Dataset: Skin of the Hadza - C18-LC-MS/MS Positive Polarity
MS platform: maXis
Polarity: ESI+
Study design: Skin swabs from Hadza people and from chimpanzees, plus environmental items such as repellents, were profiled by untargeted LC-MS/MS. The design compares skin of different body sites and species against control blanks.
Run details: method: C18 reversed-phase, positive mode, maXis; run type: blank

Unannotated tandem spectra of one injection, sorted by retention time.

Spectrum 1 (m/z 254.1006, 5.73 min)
m/z | Relative intensity
87.041 | 161
91.912 | 29
117.149 | 29
143.994 | 184
154.085 | 350
159.020 | 195
163.115 | 281
165.156 | 207
167.103 | 195
172.099 | 999
173.097 | 258
214.099 | 333
232.127 | 247
237.185 | 344
239.156 | 212
241.928 | 281
254.104 | 901

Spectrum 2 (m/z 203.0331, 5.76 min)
m/z | Relative intensity
90.978 | 320
106.951 | 527
129.071 | 416
133.975 | 400
143.996 | 360
155.976 | 280
159.003 | 336
160.987 | 464
161.030 | 408
161.080 | 336
162.012 | 999
163.001 | 464
163.095 | 312
171.111 | 424
173.077 | 448
188.097 | 416
191.109 | 392

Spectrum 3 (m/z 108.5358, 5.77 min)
m/z | Relative intensity
86.004 | 954
87.004 | 923
88.025 | 999
97.991 | 818
98.993 | 272
104.033 | 848

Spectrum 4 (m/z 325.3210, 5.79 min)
m/z | Relative intensity
95.088 | 240
111.119 | 211
127.152 | 268
135.002 | 205
135.113 | 245
144.991 | 228
209.090 | 183
224.879 | 365
227.211 | 217
240.955 | 234
256.248 | 342
267.268 | 291
280.237 | 223
285.275 | 314
304.196 | 263
306.277 | 188
323.109 | 200
325.324 | 999

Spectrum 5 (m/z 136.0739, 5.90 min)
m/z | Relative intensity
114.062 | 15
115.029 | 188
134.029 | 115
136.074 | 999

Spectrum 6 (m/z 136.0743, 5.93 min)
m/z | Relative intensity
103.017 | 432
118.066 | 244
132.968 | 268
136.072 | 999

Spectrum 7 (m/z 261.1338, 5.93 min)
m/z | Relative intensity
107.029 | 153
144.003 | 193
172.093 | 182
179.001 | 130
184.101 | 173
186.108 | 113
203.029 | 118
204.175 | 147
214.976 | 124
219.984 | 104
220.970 | 121
239.975 | 139
259.111 | 104
261.131 | 999

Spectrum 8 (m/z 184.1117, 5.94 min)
m/z | Relative intensity
97.974 | 585
101.957 | 646
105.036 | 817
113.961 | 768
116.973 | 768
124.037 | 683
124.090 | 743
125.029 | 792
125.982 | 622
139.061 | 719
142.045 | 634
143.996 | 622
161.968 | 597
162.007 | 999
163.020 | 707
165.003 | 853
165.139 | 755
168.085 | 609

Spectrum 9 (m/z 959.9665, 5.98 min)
m/z | Relative intensity
107.965 | 184
197.151 | 232
371.154 | 245
372.155 | 184
390.784 | 171
455.002 | 223
459.252 | 166
635.232 | 184
646.011 | 254
698.362 | 162
703.309 | 219
719.365 | 237
746.861 | 184
760.578 | 180
902.624 | 197
917.932 | 193
945.972 | 175
959.962 | 999

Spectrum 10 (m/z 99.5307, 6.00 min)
m/z | Relative intensity
87.000 | 338
88.022 | 999
96.939 | 302
97.027 | 514

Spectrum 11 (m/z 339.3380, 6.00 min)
m/z | Relative intensity
76.094 | 354
95.088 | 241
133.109 | 370
143.113 | 219
157.136 | 354
166.159 | 281
169.099 | 253
171.147 | 275
226.929 | 264
267.202 | 253
290.091 | 438
291.012 | 253
292.265 | 253
313.199 | 314
317.200 | 298
337.252 | 258
337.325 | 270
339.337 | 999

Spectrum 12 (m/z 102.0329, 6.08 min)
m/z | Relative intensity
79.017 | 449
82.988 | 61
88.023 | 999
89.022 | 162
95.028 | 73
97.032 | 345
98.876 | 40
100.110 | 31

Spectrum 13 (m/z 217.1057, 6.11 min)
m/z | Relative intensity
106.044 | 200
134.017 | 200
135.969 | 149
153.976 | 130
158.086 | 335
171.988 | 139
194.008 | 232
198.046 | 232
202.960 | 311
217.104 | 999

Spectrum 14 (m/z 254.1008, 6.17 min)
m/z | Relative intensity
113.091 | 384
151.111 | 280
155.185 | 368
169.820 | 256
172.095 | 392
190.027 | 264
193.015 | 424
194.077 | 376
210.815 | 304
211.011 | 112
223.066 | 360
230.883 | 296
239.143 | 264
254.100 | 999

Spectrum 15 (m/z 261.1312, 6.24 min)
m/z | Relative intensity
81.065 | 231
143.155 | 277
149.130 | 260
182.963 | 28
184.096 | 243
185.102 | 181
192.028 | 248
203.042 | 288
204.024 | 248
214.072 | 305
219.794 | 28
220.089 | 231
229.042 | 310
243.039 | 107
261.132 | 999

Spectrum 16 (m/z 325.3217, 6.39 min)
m/z | Relative intensity
99.117 | 96
124.112 | 68
151.108 | 84
193.195 | 99
263.194 | 53
263.955 | 79
268.181 | 108
268.875 | 94
269.207 | 55
283.257 | 72
285.278 | 70
286.279 | 68
290.256 | 102
300.965 | 96
303.869 | 68
307.224 | 60
309.226 | 75
325.321 | 999

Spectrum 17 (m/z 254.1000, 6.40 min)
m/z | Relative intensity
80.025 | 90
97.068 | 343
143.032 | 229
172.097 | 999
173.101 | 349
175.819 | 30
194.076 | 259
210.215 | 253
212.983 | 205
214.122 | 307
219.170 | 241
239.151 | 891
254.101 | 674

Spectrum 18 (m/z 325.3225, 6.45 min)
m/z | Relative intensity
97.101 | 142
111.113 | 163
167.034 | 102
181.161 | 102
198.233 | 189
199.149 | 116
240.264 | 168
254.910 | 136
257.153 | 125
268.110 | 116
269.208 | 157
271.166 | 107
275.158 | 107
284.933 | 96
285.277 | 136
302.060 | 116
323.270 | 157
325.325 | 999

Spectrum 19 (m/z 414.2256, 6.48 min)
m/z | Relative intensity
164.934 | 159
173.088 | 227
221.079 | 149
237.132 | 188
269.248 | 163
301.144 | 999
301.190 | 227
302.151 | 266
315.076 | 138
324.308 | 135
331.204 | 184
365.344 | 174
366.348 | 142
372.009 | 138
372.251 | 152
398.260 | 209
412.092 | 227
412.381 | 135

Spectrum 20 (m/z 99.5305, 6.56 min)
m/z | Relative intensity
74.939 | 420
88.024 | 999
97.010 | 439
97.027 | 635
97.081 | 243

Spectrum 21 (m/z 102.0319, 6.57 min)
m/z | Relative intensity
76.007 | 353
79.015 | 519
88.022 | 999
88.073 | 108
88.911 | 49
91.025 | 220
97.026 | 338
98.028 | 289
99.002 | 255

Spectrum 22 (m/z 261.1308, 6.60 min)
m/z | Relative intensity
87.043 | 174
162.003 | 31
166.064 | 34
170.007 | 115
173.965 | 131
184.103 | 190
186.110 | 134
191.084 | 112
198.003 | 93
222.120 | 93
233.086 | 140
239.030 | 218
244.085 | 125
256.057 | 128
261.130 | 999

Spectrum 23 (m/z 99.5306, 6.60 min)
m/z | Relative intensity
79.014 | 707
83.940 | 938
88.001 | 815
88.021 | 999
90.991 | 584
96.009 | 845
97.005 | 184
97.026 | 876
98.004 | 999

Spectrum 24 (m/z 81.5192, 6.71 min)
m/z | Relative intensity
79.016 | 999

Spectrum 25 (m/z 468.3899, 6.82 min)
m/z | Relative intensity
82.992 | 406
108.080 | 398
133.084 | 726
135.099 | 406
136.075 | 382
161.118 | 359
169.189 | 609
177.108 | 367
224.083 | 328
238.063 | 468
301.283 | 460
302.952 | 398
303.891 | 336
352.268 | 484
407.020 | 351
451.361 | 999
466.227 | 468
468.386 | 937

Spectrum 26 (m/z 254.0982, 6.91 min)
m/z | Relative intensity
87.039 | 136
95.083 | 136
98.986 | 124
101.066 | 171
111.119 | 218
133.081 | 179
135.114 | 163
139.076 | 194
152.966 | 171
167.103 | 171
172.098 | 567
183.145 | 222
185.087 | 183
212.014 | 140
220.203 | 159
239.167 | 260
251.056 | 117
254.097 | 999

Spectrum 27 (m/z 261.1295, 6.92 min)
m/z | Relative intensity
107.061 | 370
113.057 | 243
118.140 | 29
125.030 | 248
126.028 | 266
161.982 | 416
164.925 | 254
178.958 | 173
184.093 | 277
187.119 | 237
192.170 | 167
202.090 | 219
229.119 | 277
231.049 | 329
243.038 | 306
244.189 | 312
245.764 | 69
261.133 | 999

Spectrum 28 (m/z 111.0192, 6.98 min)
m/z | Relative intensity
79.014 | 940
91.005 | 744
97.011 | 999
100.010 | 999
101.013 | 901

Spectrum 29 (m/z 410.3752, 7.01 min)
m/z | Relative intensity
80.947 | 307
90.978 | 421
122.103 | 421
135.113 | 314
143.118 | 314
177.161 | 371
219.056 | 314
237.232 | 392
276.939 | 335
353.124 | 342
363.336 | 328
376.322 | 357
382.054 | 328
382.221 | 364
390.926 | 457
392.402 | 342
395.317 | 328
410.374 | 999

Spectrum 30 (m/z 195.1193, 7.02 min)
m/z | Relative intensity
77.998 | 107
104.008 | 247
104.968 | 228
110.084 | 32
113.096 | 278
136.074 | 999
137.082 | 354
137.103 | 63
167.119 | 253
168.077 | 303
171.959 | 322
195.118 | 253

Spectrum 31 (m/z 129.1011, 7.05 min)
m/z | Relative intensity
87.056 | 410
88.036 | 208
97.990 | 201
102.063 | 309
102.089 | 395
110.103 | 36
111.088 | 323
129.105 | 999

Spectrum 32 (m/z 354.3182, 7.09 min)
m/z | Relative intensity
95.033 | 365
113.079 | 422
127.096 | 331
181.161 | 365
230.142 | 354
266.283 | 382
295.281 | 360
296.954 | 371
309.290 | 365
313.286 | 462
314.298 | 303
331.304 | 542
331.358 | 400
332.308 | 348
337.310 | 417
339.332 | 371
350.319 | 325
354.319 | 999

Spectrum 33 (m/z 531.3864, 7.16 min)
m/z | Relative intensity
174.964 | 209
180.092 | 230
183.120 | 241
258.817 | 236
273.108 | 181
287.112 | 214
294.892 | 230
301.139 | 357
356.145 | 198
372.815 | 187
378.824 | 236
435.275 | 203
437.165 | 274
458.840 | 230
491.843 | 192
497.330 | 220
513.258 | 187
531.391 | 999

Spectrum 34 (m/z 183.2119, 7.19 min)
m/z | Relative intensity
117.977 | 745
127.145 | 571
132.965 | 904
140.073 | 523
140.994 | 999
143.997 | 571
150.110 | 824
159.970 | 666
160.947 | 602

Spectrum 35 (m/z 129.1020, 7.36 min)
m/z | Relative intensity
102.061 | 295
129.101 | 999

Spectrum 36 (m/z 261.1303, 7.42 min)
m/z | Relative intensity
135.008 | 542
148.042 | 388
155.056 | 310
175.086 | 362
175.112 | 344
183.094 | 284
201.184 | 517
211.106 | 431
221.128 | 327
261.130 | 999

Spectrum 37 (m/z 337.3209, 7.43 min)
m/z | Relative intensity
80.953 | 585
125.097 | 510
154.153 | 500
182.194 | 447
202.991 | 468
209.998 | 701
215.103 | 489
224.073 | 627
234.160 | 500
235.165 | 712
246.032 | 478
253.229 | 468
294.235 | 489
296.141 | 436
317.992 | 468
319.835 | 574
320.294 | 478
337.321 | 999

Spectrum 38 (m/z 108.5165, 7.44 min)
m/z | Relative intensity
86.502 | 775
99.510 | 999
101.936 | 75

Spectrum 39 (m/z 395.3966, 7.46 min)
m/z | Relative intensity
111.113 | 557
116.979 | 645
175.036 | 645
207.156 | 898
250.182 | 557
266.263 | 999
271.164 | 582
297.817 | 506
300.151 | 569
313.200 | 506
347.143 | 594
353.280 | 620
353.357 | 708
379.325 | 493
380.305 | 582
393.337 | 506
393.397 | 772
395.399 | 620

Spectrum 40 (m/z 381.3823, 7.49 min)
m/z | Relative intensity
98.097 | 190
121.100 | 207
158.963 | 207
177.123 | 174
180.177 | 174
185.993 | 199
219.175 | 220
223.203 | 190
323.340 | 174
334.340 | 275
336.361 | 186
338.344 | 224
362.346 | 174
367.268 | 220
378.872 | 195
379.252 | 224
379.357 | 199
381.383 | 999

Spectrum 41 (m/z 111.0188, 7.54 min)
m/z | Relative intensity
80.950 | 367
82.071 | 382
97.010 | 999
97.028 | 632
97.988 | 312
98.018 | 601
100.008 | 429
103.120 | 180
106.013 | 445
106.040 | 695
109.017 | 554

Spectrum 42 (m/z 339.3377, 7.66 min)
m/z | Relative intensity
83.090 | 281
111.086 | 672
113.130 | 572
184.057 | 291
198.185 | 381
211.182 | 445
214.850 | 354
215.889 | 309
226.201 | 363
254.101 | 390
266.248 | 445
283.177 | 409
295.315 | 272
323.320 | 509
336.828 | 527
337.102 | 536
337.326 | 654
339.339 | 999

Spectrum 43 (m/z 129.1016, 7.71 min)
m/z | Relative intensity
128.106 | 257
129.053 | 183
129.102 | 999
129.128 | 242

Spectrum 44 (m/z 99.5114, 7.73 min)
m/z | Relative intensity
84.042 | 355
99.511 | 999

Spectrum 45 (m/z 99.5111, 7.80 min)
m/z | Relative intensity
91.504 | 999

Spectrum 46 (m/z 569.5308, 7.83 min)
m/z | Relative intensity
99.060 | 101
109.102 | 139
117.099 | 112
124.088 | 130
131.087 | 144
152.036 | 121
182.093 | 155
183.044 | 117
184.896 | 103
224.080 | 130
253.293 | 119
295.284 | 105
309.136 | 157
345.317 | 110
408.312 | 135
551.525 | 115
567.417 | 110
569.533 | 999

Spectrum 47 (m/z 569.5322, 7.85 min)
m/z | Relative intensity
95.082 | 173
115.058 | 173
188.106 | 283
231.002 | 149
300.252 | 242
304.144 | 190
313.760 | 169
315.135 | 183
317.250 | 311
371.108 | 197
381.303 | 183
405.205 | 207
428.025 | 190
436.345 | 162
461.380 | 221
553.037 | 149
555.414 | 156
569.535 | 999

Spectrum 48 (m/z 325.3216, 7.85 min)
m/z | Relative intensity
102.053 | 236
155.057 | 256
161.068 | 215
162.091 | 205
173.151 | 230
183.152 | 195
212.090 | 282
220.142 | 210
223.215 | 343
226.082 | 205
238.219 | 230
252.152 | 297
285.277 | 697
286.277 | 277
309.304 | 225
313.197 | 230
323.309 | 220
325.325 | 999

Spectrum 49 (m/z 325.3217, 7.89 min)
m/z | Relative intensity
82.985 | 405
83.086 | 414
123.113 | 495
165.064 | 468
184.202 | 315
233.888 | 441
233.912 | 315
277.196 | 306
280.054 | 207
282.211 | 495
283.170 | 360
284.297 | 873
285.281 | 999
285.312 | 567
287.290 | 522
290.690 | 495
308.302 | 468
325.324 | 846

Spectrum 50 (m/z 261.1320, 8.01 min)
m/z | Relative intensity
124.088 | 259
171.999 | 52
178.096 | 193
185.860 | 24
203.102 | 155
228.149 | 179
245.781 | 24
259.126 | 297
259.302 | 132
261.130 | 999

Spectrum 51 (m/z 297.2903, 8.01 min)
m/z | Relative intensity
122.098 | 440
131.105 | 416
137.131 | 208
145.120 | 296
159.138 | 431
176.107 | 344
178.099 | 408
182.152 | 424
188.046 | 464
190.906 | 400
210.094 | 376
252.727 | 320
252.872 | 352
257.248 | 999
258.250 | 400
263.155 | 320
275.265 | 471
297.290 | 799

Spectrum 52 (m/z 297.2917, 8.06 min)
m/z | Relative intensity
101.862 | 81
125.133 | 150
139.115 | 197
152.041 | 150
159.121 | 287
230.984 | 214
233.900 | 171
236.146 | 163
239.082 | 146
239.235 | 673
252.866 | 163
254.250 | 210
257.250 | 472
275.259 | 167
281.066 | 201
281.133 | 184
283.180 | 189
297.291 | 999

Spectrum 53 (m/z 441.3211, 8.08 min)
m/z | Relative intensity
184.891 | 226
206.888 | 217
219.173 | 212
278.187 | 226
293.092 | 217
307.865 | 203
333.318 | 236
349.330 | 250
387.130 | 231
393.394 | 245
399.324 | 297
402.349 | 236
415.751 | 269
423.166 | 207
439.262 | 170
439.385 | 165
439.456 | 189
441.323 | 999

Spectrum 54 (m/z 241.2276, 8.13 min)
m/z | Relative intensity
83.945 | 46
85.101 | 532
129.096 | 422
131.108 | 440
165.049 | 394
172.069 | 266
173.080 | 312
186.229 | 376
187.147 | 559
188.158 | 412
194.189 | 358
198.123 | 440
201.185 | 532
211.127 | 412
223.117 | 532
241.232 | 999

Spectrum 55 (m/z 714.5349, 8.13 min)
m/z | Relative intensity
89.056 | 490
117.091 | 535
205.136 | 553
239.150 | 616
240.085 | 366
327.192 | 446
331.091 | 339
331.848 | 392
349.322 | 410
393.303 | 375
447.702 | 339
462.884 | 339
524.820 | 392
591.044 | 464
600.687 | 482
638.397 | 455
694.436 | 490
714.529 | 999

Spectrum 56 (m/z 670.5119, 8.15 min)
m/z | Relative intensity
184.902 | 166
191.128 | 166
192.075 | 166
205.104 | 210
212.076 | 177
263.142 | 173
289.177 | 195
302.827 | 214
325.127 | 177
339.156 | 181
351.306 | 277
451.817 | 195
466.197 | 225
487.245 | 184
534.764 | 173
575.959 | 206
653.532 | 288
670.514 | 999

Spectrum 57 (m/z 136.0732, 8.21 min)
m/z | Relative intensity
94.065 | 179
99.887 | 425
117.959 | 221
136.074 | 999

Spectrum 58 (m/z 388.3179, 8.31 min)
m/z | Relative intensity
136.073 | 155
149.025 | 238
206.899 | 159
260.954 | 247
281.250 | 171
303.156 | 192
315.934 | 176
340.333 | 163
342.312 | 217
343.307 | 196
355.226 | 167
357.350 | 242
358.347 | 255
360.159 | 205
363.938 | 184
371.231 | 297
386.241 | 138
388.315 | 999

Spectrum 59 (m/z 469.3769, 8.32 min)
m/z | Relative intensity
105.063 | 519
136.076 | 384
171.111 | 461
172.114 | 413
172.145 | 490
190.911 | 442
201.163 | 547
241.063 | 643
296.803 | 423
320.893 | 461
349.352 | 451
350.811 | 394
407.321 | 461
424.721 | 490
439.378 | 403
467.198 | 394
467.373 | 999
469.378 | 845

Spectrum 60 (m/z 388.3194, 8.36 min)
m/z | Relative intensity
107.963 | 185
132.989 | 218
173.070 | 214
248.121 | 114
250.878 | 189
263.265 | 157
310.032 | 118
322.305 | 228
324.802 | 132
329.245 | 178
346.908 | 161
351.157 | 132
370.247 | 136
373.336 | 118
378.324 | 128
386.246 | 132
386.285 | 128
388.319 | 999
